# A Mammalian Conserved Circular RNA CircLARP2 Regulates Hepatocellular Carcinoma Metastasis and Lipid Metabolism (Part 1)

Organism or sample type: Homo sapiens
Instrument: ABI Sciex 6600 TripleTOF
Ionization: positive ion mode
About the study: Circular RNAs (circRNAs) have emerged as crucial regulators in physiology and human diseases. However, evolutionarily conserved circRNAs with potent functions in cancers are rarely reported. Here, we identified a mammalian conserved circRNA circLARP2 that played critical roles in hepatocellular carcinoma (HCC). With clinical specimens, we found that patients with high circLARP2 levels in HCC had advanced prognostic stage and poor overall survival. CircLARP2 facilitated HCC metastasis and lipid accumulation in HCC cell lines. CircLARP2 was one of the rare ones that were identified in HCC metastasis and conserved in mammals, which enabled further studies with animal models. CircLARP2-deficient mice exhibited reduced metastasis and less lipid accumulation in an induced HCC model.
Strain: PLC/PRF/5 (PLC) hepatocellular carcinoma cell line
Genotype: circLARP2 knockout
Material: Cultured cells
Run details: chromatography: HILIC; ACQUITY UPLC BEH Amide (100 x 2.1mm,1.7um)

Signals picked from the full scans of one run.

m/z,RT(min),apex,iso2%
506.096,7.88,8.9e3,-
378.148,7.88,7.3e3,-
606.936,7.88,5.9e3,-
274.970,7.88,5.5e3,-
340.079,7.88,5.0e3,-
330.934,7.88,4.9e3,-
134.045,7.88,4.3e3,-
470.098,7.88,3.8e3,-
1053.982,7.88,3.5e3,-
1053.775,7.88,3.1e3,-
1054.179,7.88,3.0e3,-
690.243,7.88,3.0e3,-
1053.576,7.88,3.0e3,-
753.129,7.88,2.8e3,-
628.918,7.88,2.8e3,-
374.153,7.88,2.6e3,-
490.577,7.88,2.3e3,-
746.206,7.88,2.2e3,-
546.196,7.88,2.1e3,-
345.139,7.88,2.1e3,-
331.033,7.89,1.5e4,-
205.083,7.89,1.2e4,-
291.129,7.89,7.7e3,-
752.350,7.89,7.6e3,-
231.059,7.89,6.1e3,-
541.045,7.89,5.8e3,-
355.074,7.89,5.6e3,-
878.321,7.89,5.5e3,-
405.161,7.89,5.1e3,-
752.691,7.89,5.0e3,-
708.251,7.89,4.9e3,-
338.039,7.89,3.2e3,-
366.139,7.89,2.4e3,-
522.070,7.89,2.3e3,-
878.979,7.89,2.1e3,-
759.344,7.89,2.1e3,-
415.214,7.89,2.1e3,-
364.132,7.90,4.4e3,-
752.848,7.90,2.6e3,-
338.343,7.90,2.6e3,-
